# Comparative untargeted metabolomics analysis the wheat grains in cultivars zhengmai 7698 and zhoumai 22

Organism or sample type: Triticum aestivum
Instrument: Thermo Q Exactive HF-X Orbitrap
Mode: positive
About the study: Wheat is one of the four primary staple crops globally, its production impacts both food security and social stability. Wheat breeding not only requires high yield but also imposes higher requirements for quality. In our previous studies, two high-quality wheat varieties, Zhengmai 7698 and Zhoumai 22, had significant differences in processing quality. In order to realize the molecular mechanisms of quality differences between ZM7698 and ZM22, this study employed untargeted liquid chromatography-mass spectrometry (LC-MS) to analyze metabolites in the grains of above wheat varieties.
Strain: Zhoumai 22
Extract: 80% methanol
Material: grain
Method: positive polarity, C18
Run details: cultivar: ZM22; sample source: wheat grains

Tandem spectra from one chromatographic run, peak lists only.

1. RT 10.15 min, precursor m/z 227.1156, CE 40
strong (>30%): 90.9770
medium (5-30%): 158.9641

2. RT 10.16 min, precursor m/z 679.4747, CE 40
strong (>30%): 679.4750
weak (<5%): 300.9558 367.2089 423.2345 184.0730 57.0704 81.0861 110.8605 375.2754 327.1367

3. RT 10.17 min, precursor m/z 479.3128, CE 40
strong (>30%): 479.3188
weak (<5%): 461.2068 300.9831 435.2642 124.9381 447.3252 90.9772 86.0969 206.0552 435.3281 219.0668 64.9782 290.9586 167.8205

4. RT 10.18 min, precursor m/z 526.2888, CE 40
strong (>30%): 465.2349 526.2868 167.9796 124.9376
medium (5-30%): 62.9825 300.9709 185.9905
weak (<5%): 466.2367

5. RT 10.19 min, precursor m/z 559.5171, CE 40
strong (>30%): 559.5168
weak (<5%): 62.1659 62.1701 213.4792 300.9774

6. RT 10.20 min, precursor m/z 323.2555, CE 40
strong (>30%): 323.2557
medium (5-30%): 213.8201 300.9751
weak (<5%): 213.8455 300.9344 110.9654

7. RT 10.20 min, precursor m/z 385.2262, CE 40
strong (>30%): 313.2050 385.2265 331.2155
medium (5-30%): 56.9656 295.1946 84.9603 327.2211 300.9649 314.2087 339.2209 71.9526
weak (<5%): 146.9963

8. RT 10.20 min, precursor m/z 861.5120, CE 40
strong (>30%): 861.5085 177.0548
medium (5-30%): 251.0908 145.0283 273.0730 300.9584 667.4552
weak (<5%): 117.0336 184.0738 611.4213 154.8780 149.0005 89.0388 437.2545

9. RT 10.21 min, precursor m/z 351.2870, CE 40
strong (>30%): 319.1944 337.2047
medium (5-30%): 351.2898 56.9655 90.9771 282.9057 320.1953 338.2065 110.9755
weak (<5%): 300.9481 338.2391

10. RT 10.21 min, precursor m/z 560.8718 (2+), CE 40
strong (>30%): 288.9227 213.4828 90.9773

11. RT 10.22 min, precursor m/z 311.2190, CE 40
strong (>30%): 311.2196
weak (<5%): 300.9828 225.0444 202.0611 142.9389 300.9406 83.0861 55.0550 69.0707 57.0706 95.0862 135.1169 73.0475 81.0707

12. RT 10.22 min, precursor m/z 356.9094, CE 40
strong (>30%): 90.9771 288.9221 220.9348
medium (5-30%): 214.0752 91.0577 214.0488 73.0475
weak (<5%): 287.0070 300.9794

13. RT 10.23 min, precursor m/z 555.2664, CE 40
strong (>30%): 198.9745 463.2196 555.2649
medium (5-30%): 213.9237 124.9378 90.9772
weak (<5%): 464.2233 288.9211

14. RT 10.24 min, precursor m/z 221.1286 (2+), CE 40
strong (>30%): 90.9771 221.1288
medium (5-30%): 58.0659 213.8520 138.0913

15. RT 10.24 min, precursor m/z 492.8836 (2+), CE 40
strong (>30%): 288.9220 90.9771 220.9348
medium (5-30%): 213.8702 413.3247 356.9091 300.9716

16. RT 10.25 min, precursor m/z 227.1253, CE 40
strong (>30%): 90.9770
medium (5-30%): 158.9642

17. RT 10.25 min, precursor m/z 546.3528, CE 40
strong (>30%): 487.2789 146.9816 86.0969
medium (5-30%): 57.0706 341.3054 71.0861 300.9503 85.1016 95.0859 104.1074 81.0704 57.0342 488.2792 83.0860

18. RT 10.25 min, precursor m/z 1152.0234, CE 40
strong (>30%): 559.5171 300.9549
medium (5-30%): 709.8962 703.8078 147.9337 635.6098 121.1047 178.8446

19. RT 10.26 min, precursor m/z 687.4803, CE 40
strong (>30%): 687.4777
medium (5-30%): 300.9529
weak (<5%): 351.2149 607.9993 661.7627 96.9303 80.0255

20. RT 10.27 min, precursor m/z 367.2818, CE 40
strong (>30%): 367.2816
weak (<5%): 215.0229 300.9498 215.0649 339.2390 84.9599 214.9776

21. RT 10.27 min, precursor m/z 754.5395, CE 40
strong (>30%): 184.0735 754.5482
medium (5-30%): 86.0969 125.0000 300.9816

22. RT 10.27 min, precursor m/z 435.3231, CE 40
strong (>30%): 435.3206
medium (5-30%): 367.2817 90.9770 299.1939 300.9618
weak (<5%): 64.9779 367.1836 368.2869 293.2298 62.0530 57.0705

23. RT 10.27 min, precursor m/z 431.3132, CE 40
strong (>30%): 90.9770 226.9515 158.9642
medium (5-30%): 431.3134

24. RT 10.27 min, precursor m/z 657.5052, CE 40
strong (>30%): 657.5125
weak (<5%): 300.9816 81.0708 73.0540 80.9483 95.0861 205.1066 67.0550 453.3709 319.2258 300.9374 61.0890

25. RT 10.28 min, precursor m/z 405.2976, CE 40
strong (>30%): 405.2961
weak (<5%): 200.9527 64.9781 215.2349 300.9600 90.9771

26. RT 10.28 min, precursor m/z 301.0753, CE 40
strong (>30%): 301.0780
medium (5-30%): 245.0781
weak (<5%): 283.2832

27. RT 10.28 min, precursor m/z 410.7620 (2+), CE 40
strong (>30%): 319.1943 502.3285 337.2050 86.0970
medium (5-30%): 503.3341 125.0000 81.0705 163.0153 339.2216 504.3418 95.0860 393.3551 320.1989 300.9552

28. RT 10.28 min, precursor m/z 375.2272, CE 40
strong (>30%): 375.2265
weak (<5%): 214.9297 333.2491 361.0250 90.9769 315.2368 214.9675 300.9743 301.2102 91.0576 110.8991 214.9998

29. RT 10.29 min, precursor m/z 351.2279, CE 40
strong (>30%): 351.2262
medium (5-30%): 319.1944 337.2049 90.9771
weak (<5%): 282.9044 56.9656 320.1972 300.9782 220.9354 338.2083 71.9524 300.9359 110.9751 337.2519

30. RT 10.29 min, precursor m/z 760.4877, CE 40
strong (>30%): 184.0732
medium (5-30%): 86.0969 124.9999 437.2036

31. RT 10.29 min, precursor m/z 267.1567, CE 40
strong (>30%): 267.1549
weak (<5%): 62.9822 81.0697 136.0612 67.0546 109.8923

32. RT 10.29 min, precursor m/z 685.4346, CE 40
strong (>30%): 300.9649 617.4985 73.0473
medium (5-30%): 156.0885 87.0013

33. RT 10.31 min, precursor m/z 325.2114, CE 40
strong (>30%): 325.2110
weak (<5%): 300.9744 311.1888 216.0769 293.1808 311.2250 90.9766 64.9780

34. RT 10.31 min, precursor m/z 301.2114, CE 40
strong (>30%): 301.2109
weak (<5%): 270.2783 245.0780 164.1076

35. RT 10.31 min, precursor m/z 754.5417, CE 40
strong (>30%): 754.5477 184.0735
medium (5-30%): 86.0970 125.0003 300.9635 136.9311 154.9419
weak (<5%): 500.3215 442.2009

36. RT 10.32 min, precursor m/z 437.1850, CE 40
strong (>30%): 301.2114 90.9771
medium (5-30%): 369.1990 302.2150

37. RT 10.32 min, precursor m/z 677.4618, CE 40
strong (>30%): 677.4597
medium (5-30%): 319.1953 300.9575 337.2052 365.1936 184.0732
weak (<5%): 56.9654 375.2205 313.2034 631.4606 421.2133 393.2313 295.1951 564.3054

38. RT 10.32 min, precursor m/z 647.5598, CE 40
strong (>30%): 301.2112 647.5641
medium (5-30%): 559.3967 579.4352 507.3643 629.4735 369.1986 302.2147 300.9542 57.0706 335.2187 90.9771 580.4343
weak (<5%): 71.0861

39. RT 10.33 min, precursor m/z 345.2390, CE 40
strong (>30%): 345.2397
weak (<5%): 214.8837 62.9825 313.2040 56.9655 214.9104 335.2463 300.9515 331.2138 57.0705 110.9748 299.1899 128.9861 327.2896

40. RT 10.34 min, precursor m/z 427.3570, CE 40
strong (>30%): 427.3616 97.0652 109.0650 95.0859 109.1015
medium (5-30%): 81.0704 409.3463 271.2054 69.0706 67.0549 137.1324 299.2365 107.0859 80.9483

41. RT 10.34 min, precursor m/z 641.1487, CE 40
strong (>30%): 301.2114 90.9772 437.1861 213.8199
medium (5-30%): 226.9515 300.9600 213.7939 573.4159 158.9644 369.1992
weak (<5%): 302.2158 67.0550

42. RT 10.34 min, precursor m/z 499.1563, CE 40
strong (>30%): 90.9771 431.1691 226.9515
medium (5-30%): 301.2113 499.1571 158.9641
weak (<5%): 300.9757

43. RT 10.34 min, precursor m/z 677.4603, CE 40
strong (>30%): 677.4593
medium (5-30%): 365.1919 319.1958 337.2050 184.0733
weak (<5%): 300.9693 375.2219 313.2035 313.2747 563.3954 421.2161 56.9654 124.9992 347.2249

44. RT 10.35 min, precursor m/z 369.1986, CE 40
strong (>30%): 301.2114
medium (5-30%): 90.9771 302.2152

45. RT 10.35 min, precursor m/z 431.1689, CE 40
strong (>30%): 90.9770 226.9515
medium (5-30%): 431.1689 301.2113 158.9641

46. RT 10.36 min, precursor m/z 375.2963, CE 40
strong (>30%): 333.2484 315.2380
medium (5-30%): 334.2508 347.2641 316.2404 297.2274 329.2525 329.1784 279.2169 77.0089
weak (<5%): 295.2116

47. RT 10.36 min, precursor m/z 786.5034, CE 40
strong (>30%): 184.0732
medium (5-30%): 86.0969 125.0000

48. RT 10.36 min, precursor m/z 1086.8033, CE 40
strong (>30%): 808.5817
medium (5-30%): 146.9817 749.5076 86.0969 809.5815 625.5145

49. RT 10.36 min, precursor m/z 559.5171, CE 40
strong (>30%): 559.5167
weak (<5%): 300.9617

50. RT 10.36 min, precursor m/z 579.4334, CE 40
strong (>30%): 301.2113
medium (5-30%): 579.4362

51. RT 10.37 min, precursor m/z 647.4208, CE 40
strong (>30%): 301.2111
medium (5-30%): 579.4330 369.1982 90.9770 302.2149

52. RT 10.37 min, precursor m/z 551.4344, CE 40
strong (>30%): 313.2048 331.2155
medium (5-30%): 295.1946 56.9656 327.2205 57.0707

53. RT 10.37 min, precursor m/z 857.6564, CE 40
strong (>30%): 301.2112 579.4334
medium (5-30%): 857.6551

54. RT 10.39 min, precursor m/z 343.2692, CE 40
strong (>30%): 333.2487 315.2382
medium (5-30%): 334.2511 329.1771 77.0091 240.2330 316.2400 295.2120 279.2170 329.2541 58.9985
weak (<5%): 297.2271 167.0707

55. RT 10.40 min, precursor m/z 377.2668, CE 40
strong (>30%): 377.2657 335.2478 317.2368
medium (5-30%): 349.1883 349.2627 331.1789 174.9898 331.2528 189.0059 299.2272 300.9748 336.2519 281.2158
weak (<5%): 116.9847

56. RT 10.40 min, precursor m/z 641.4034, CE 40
strong (>30%): 641.4030 301.2115 90.9772
medium (5-30%): 437.1859 213.7841 213.7580 573.4196 226.9518 300.9587 302.2155
weak (<5%): 158.9648 369.1964 438.1898 543.3638

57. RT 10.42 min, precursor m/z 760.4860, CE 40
strong (>30%): 184.0733 437.2039
medium (5-30%): 760.4763 86.0969 125.0000 124.9376

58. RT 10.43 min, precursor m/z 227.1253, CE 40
strong (>30%): 90.9769
medium (5-30%): 158.9641 227.1239

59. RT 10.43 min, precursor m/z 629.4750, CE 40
strong (>30%): 629.4824
weak (<5%): 300.9585 69.9388 90.9771 69.9433 57.0706 67.0551 317.2108 81.0703 95.0860 293.2113 351.2261 55.0550 561.1357

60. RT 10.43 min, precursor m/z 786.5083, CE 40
strong (>30%): 184.0730
medium (5-30%): 86.0968 124.9998

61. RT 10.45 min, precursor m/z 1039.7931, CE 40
strong (>30%): 447.2871
medium (5-30%): 300.9512 761.4926 447.2209 188.0454 437.2070
weak (<5%): 760.4890 689.4868 142.9478 448.2874 615.5786 124.9375

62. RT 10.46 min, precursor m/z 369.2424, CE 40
strong (>30%): 301.2114
medium (5-30%): 167.0704 90.9772 369.2439 302.2151 203.1797

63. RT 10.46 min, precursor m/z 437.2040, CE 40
strong (>30%): 437.2018 301.2113
medium (5-30%): 90.9771 369.1986 124.9377
weak (<5%): 302.2142

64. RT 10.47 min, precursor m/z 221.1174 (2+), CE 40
strong (>30%): 90.9771 221.1202 203.1067
medium (5-30%): 58.0659 167.0703 175.1119 157.1013 179.0706 137.0598 138.0913 179.1070 55.0550 161.0961 151.0756

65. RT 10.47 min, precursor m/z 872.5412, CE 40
strong (>30%): 448.2905 447.2867
medium (5-30%): 188.0442 300.9409

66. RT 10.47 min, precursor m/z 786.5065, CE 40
strong (>30%): 184.0733
medium (5-30%): 86.0969 125.0000

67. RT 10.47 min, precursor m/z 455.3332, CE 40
strong (>30%): 455.3347
weak (<5%): 300.9519 437.2046 136.9308 81.0705 124.9376 154.9421 95.0857

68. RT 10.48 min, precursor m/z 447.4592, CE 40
strong (>30%): 188.0445
medium (5-30%): 189.0513 243.1000 300.9879 300.9438

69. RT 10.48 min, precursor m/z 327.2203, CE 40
strong (>30%): 313.2047
medium (5-30%): 295.1945 327.2237 56.9666 314.2084
weak (<5%): 56.9630 71.9537

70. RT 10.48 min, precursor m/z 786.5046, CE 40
strong (>30%): 184.0731
medium (5-30%): 86.0969 124.9998

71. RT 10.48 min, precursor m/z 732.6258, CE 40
strong (>30%): 184.0733
medium (5-30%): 86.0969 306.2763 124.9999 449.3383

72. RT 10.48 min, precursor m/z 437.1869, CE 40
strong (>30%): 301.2115 124.9377 90.9771
medium (5-30%): 369.1991 302.2137 405.2785 180.9643 215.7607
weak (<5%): 215.7874

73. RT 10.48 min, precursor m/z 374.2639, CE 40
strong (>30%): 90.9771
medium (5-30%): 333.2483 213.8184 306.2771 315.2384 123.0443
weak (<5%): 300.9521

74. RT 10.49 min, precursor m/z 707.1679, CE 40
strong (>30%): 707.1688
medium (5-30%): 184.0734 300.9570
weak (<5%): 86.0967 125.0002 230.9807 352.4272 246.1408 238.2114

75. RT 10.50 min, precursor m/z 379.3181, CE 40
strong (>30%): 379.3180
weak (<5%): 106.9508 300.9780 311.1269 90.9768 81.0704 174.9373 242.9242 121.0352 107.9661 98.0013 106.1445 357.6724 121.9810

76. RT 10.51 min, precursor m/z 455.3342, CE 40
strong (>30%): 455.3342
weak (<5%): 437.2045 300.9706 154.9420 136.9308 172.9511 124.9376 90.9772

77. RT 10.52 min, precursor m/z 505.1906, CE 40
strong (>30%): 437.2038
medium (5-30%): 438.2072
weak (<5%): 124.9376

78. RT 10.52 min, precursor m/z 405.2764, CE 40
strong (>30%): 405.2759
medium (5-30%): 64.9781 200.9519
weak (<5%): 300.9598 373.2438 90.9767 394.3161 196.1920

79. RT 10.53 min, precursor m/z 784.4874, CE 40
strong (>30%): 184.0733
medium (5-30%): 86.0969 125.0000 124.9376

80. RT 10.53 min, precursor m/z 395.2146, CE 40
strong (>30%): 327.2270
medium (5-30%): 90.9771 328.2306

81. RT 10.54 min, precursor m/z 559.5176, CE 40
strong (>30%): 559.5170
weak (<5%): 214.0318 300.9619 95.0860

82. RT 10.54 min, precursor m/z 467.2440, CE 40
strong (>30%): 467.2443 435.3601
weak (<5%): 57.0707 51.9139 67.0549 453.3713 51.9171

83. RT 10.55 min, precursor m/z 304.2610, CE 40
strong (>30%): 304.2612
weak (<5%): 300.9595 90.9766 121.9496

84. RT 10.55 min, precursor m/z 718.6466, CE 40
strong (>30%): 306.2767 435.3604 300.9598
medium (5-30%): 307.2827 184.0740 710.4500 710.3061 308.2873 436.3615 456.7236
weak (<5%): 380.3986 420.4596 86.0964 175.0697

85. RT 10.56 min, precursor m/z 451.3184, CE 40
strong (>30%): 451.3167
weak (<5%): 300.9764 191.0679 90.9764

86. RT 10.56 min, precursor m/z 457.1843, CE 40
strong (>30%): 90.9771 457.1786 327.2268
medium (5-30%): 389.1971 337.2740 214.0843 120.9664
weak (<5%): 214.1228 81.0703

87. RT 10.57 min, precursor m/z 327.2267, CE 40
strong (>30%): 327.2270
weak (<5%): 215.2454 215.2205 300.9554

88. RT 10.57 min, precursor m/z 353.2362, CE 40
strong (>30%): 339.2204 321.2100
medium (5-30%): 56.9646 340.2232 322.2131

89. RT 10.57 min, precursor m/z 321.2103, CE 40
strong (>30%): 321.2094 56.9667
medium (5-30%): 56.9631 110.9721 128.9823
weak (<5%): 71.9549 300.9685 71.9496 110.9819 97.9644 171.0322 142.9977 72.9626 72.9574

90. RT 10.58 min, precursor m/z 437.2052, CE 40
strong (>30%): 437.2016
medium (5-30%): 124.9376
weak (<5%): 64.9781 301.2124 405.2762 180.9639 300.9709

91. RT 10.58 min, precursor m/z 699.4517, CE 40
strong (>30%): 327.2270
medium (5-30%): 631.4648 699.4429 395.2144 328.2306
